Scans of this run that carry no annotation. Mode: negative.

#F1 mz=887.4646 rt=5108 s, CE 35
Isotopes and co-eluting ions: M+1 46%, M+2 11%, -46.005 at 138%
278.295 ... 20.8
399.458 ... 28.0
461.140 ... 12.6
502.596 ... 11.7
525.940 ... 15.5
538.233 ... 17.3
558.164 ... 22.3
561.506 ... 15.4
680.372 ... 25.0
681.380 ... 5.9
781.327 ... 65.0
796.801 ... 19.0
816.050 ... 16.3
824.518 ... 35.7
842.264 ... 11.1
844.138 ... 13.4
852.556 ... 100.0
870.603 ... 35.0

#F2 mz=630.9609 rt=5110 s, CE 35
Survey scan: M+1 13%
200.112 ... 15.4
218.831 ... 21.3
255.281 ... 18.4
256.154 ... 13.3
257.064 ... 9.5
279.736 ... 32.8
281.050 ... 100.0
331.023 ... 79.2
332.289 ... 22.9
381.173 ... 50.4
431.153 ... 20.0
432.391 ... 12.0
448.294 ... 15.9
459.354 ... 18.6
480.880 ... 16.2
540.370 ... 13.5
543.448 ... 10.0
563.210 ... 17.9
590.763 ... 12.4
595.226 ... 10.5
600.950 ... 22.6
613.292 ... 28.1

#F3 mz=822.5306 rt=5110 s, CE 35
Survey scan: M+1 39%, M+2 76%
277.098 ... 1.0
305.975 ... 1.0
539.402 ... 3.7
675.494 ... 1.1
735.201 ... 1.0
748.303 ... 3.1
751.472 ... 1.5
762.339 ... 100.0
763.032 ... 1.7
771.432 ... 4.5
776.280 ... 4.9
804.207 ... 3.6

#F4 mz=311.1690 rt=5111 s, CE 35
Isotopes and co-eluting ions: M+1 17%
157.198 ... 1.5
169.961 ... 3.3
179.146 ... 1.2
183.030 ... 97.4
184.011 ... 100.0
185.159 ... 6.8
197.118 ... 3.2
198.084 ... 5.6
212.220 ... 1.2
213.259 ... 2.5
225.145 ... 3.5
239.173 ... 10.6
243.297 ... 1.9
247.248 ... 13.5
248.177 ... 3.4
249.301 ... 6.4
265.131 ... 2.1
267.287 ... 18.3
269.225 ... 4.0
275.153 ... 2.2
283.011 ... 2.2
293.263 ... 40.6

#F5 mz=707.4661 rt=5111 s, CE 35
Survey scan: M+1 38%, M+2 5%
249.200 ... 3.0
276.732 ... 6.1
278.160 ... 5.4
279.287 ... 100.0
429.381 ... 5.4
445.264 ... 19.9
447.423 ... 13.4
481.552 ... 2.8
484.394 ... 2.0
489.039 ... 2.5
521.252 ... 2.0
531.824 ... 2.5
539.350 ... 5.4
578.884 ... 4.2
639.735 ... 3.1
647.591 ... 2.3
649.319 ... 2.0
660.866 ... 3.2
663.080 ... 6.5
675.518 ... 2.3
679.275 ... 8.2
689.326 ... 14.1

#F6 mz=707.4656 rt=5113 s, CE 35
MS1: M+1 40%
277.301 ... 77.8
278.111 ... 3.1
279.306 ... 100.0
369.450 ... 2.7
370.262 ... 3.9
429.283 ... 8.9
445.257 ... 9.9
446.455 ... 5.9
447.355 ... 8.7
455.997 ... 2.8
465.433 ... 6.8
475.360 ... 5.5
557.938 ... 2.2
563.218 ... 2.5
578.990 ... 4.4
584.099 ... 2.5
619.035 ... 2.2
621.134 ... 2.4
661.047 ... 15.8
663.187 ... 7.7
671.036 ... 2.3
676.937 ... 2.8

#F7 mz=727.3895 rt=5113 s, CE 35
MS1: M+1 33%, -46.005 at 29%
213.193 ... 4.5
249.277 ... 13.8
268.266 ... 3.4
279.329 ... 36.0
351.408 ... 3.2
353.222 ... 2.9
424.856 ... 3.0
431.379 ... 5.9
449.260 ... 8.9
464.554 ... 11.3
465.382 ... 7.5
502.937 ... 6.0
520.936 ... 3.2
573.781 ... 3.3
633.017 ... 2.9
643.104 ... 4.6
645.497 ... 3.0
663.149 ... 100.0
681.095 ... 28.1
681.847 ... 9.1
691.145 ... 4.0
709.159 ... 3.3

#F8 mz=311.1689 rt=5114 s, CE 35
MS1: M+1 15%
182.985 ... 100.0
184.049 ... 95.0
185.168 ... 4.0
193.094 ... 1.4
195.076 ... 1.5
197.158 ... 3.7
211.068 ... 1.3
225.256 ... 2.0
239.282 ... 4.8
243.125 ... 1.7
247.274 ... 9.3
248.295 ... 1.2
251.112 ... 1.5
255.256 ... 1.8
265.258 ... 1.9
267.200 ... 12.4
281.324 ... 1.2
283.248 ... 4.3
291.124 ... 1.9
293.295 ... 34.4
295.205 ... 4.8
296.106 ... 1.4

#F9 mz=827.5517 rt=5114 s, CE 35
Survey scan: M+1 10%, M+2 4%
283.200 ... 3.8
482.331 ... 2.2
485.383 ... 1.9
489.423 ... 1.9
496.408 ... 4.2
498.246 ... 1.9
551.206 ... 3.4
725.448 ... 2.8
740.953 ... 4.2
747.282 ... 2.6
760.670 ... 2.1
762.960 ... 18.3
764.766 ... 3.6
765.557 ... 3.9
766.583 ... 14.5
767.508 ... 100.0
777.323 ... 2.2
781.608 ... 4.4
783.203 ... 2.2
791.579 ... 8.0
807.107 ... 3.0
809.488 ... 4.4

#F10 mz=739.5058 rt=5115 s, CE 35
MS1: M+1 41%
277.092 ... 2.8
279.253 ... 100.0
280.146 ... 3.3
291.012 ... 2.1
336.235 ... 2.8
407.487 ... 3.4
459.297 ... 5.8
477.255 ... 7.1
503.304 ... 2.3
527.381 ... 2.1
544.872 ... 3.5
576.553 ... 2.3
583.273 ... 3.4
623.435 ... 2.1
631.152 ... 13.5
651.511 ... 3.0
678.982 ... 1.9
693.379 ... 2.5
695.566 ... 3.1
701.009 ... 1.9
709.315 ... 2.4
719.050 ... 2.1

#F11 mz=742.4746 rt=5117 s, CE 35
227.100 ... 1.8
253.194 ... 2.0
257.196 ... 1.2
277.343 ... 23.5
281.294 ... 2.2
412.272 ... 1.5
413.960 ... 1.3
464.534 ... 1.3
478.426 ... 2.2
480.786 ... 3.5
483.346 ... 3.4
484.358 ... 1.5
505.300 ... 100.0
506.402 ... 61.3
543.303 ... 1.2
638.136 ... 1.7
652.272 ... 1.1
662.547 ... 1.2
670.743 ... 1.3
696.448 ... 3.1
723.600 ... 3.5
724.398 ... 1.9

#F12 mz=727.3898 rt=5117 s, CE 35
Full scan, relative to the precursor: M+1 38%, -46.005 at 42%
249.222 ... 15.4
275.103 ... 4.5
279.097 ... 21.8
297.250 ... 5.5
324.984 ... 5.8
427.482 ... 4.3
431.446 ... 10.2
447.256 ... 5.8
449.087 ... 7.1
453.291 ... 3.8
464.310 ... 8.2
542.800 ... 8.6
591.219 ... 5.1
642.996 ... 12.5
645.017 ... 4.0
651.444 ... 6.2
663.172 ... 100.0
667.282 ... 10.6
681.192 ... 91.7
682.982 ... 4.6
696.635 ... 4.1
709.304 ... 4.5

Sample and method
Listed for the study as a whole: Petroselinum crispum, blank sample
Mass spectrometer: LTQ-FT (Thermo Fisher Scientific)
Sample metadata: treatment: greenhouse grown, 34S labeled; cultivar: Paramount; tissue: shoot; organism: Petroselinum crispum
Project: LC-MS analysis of parsley
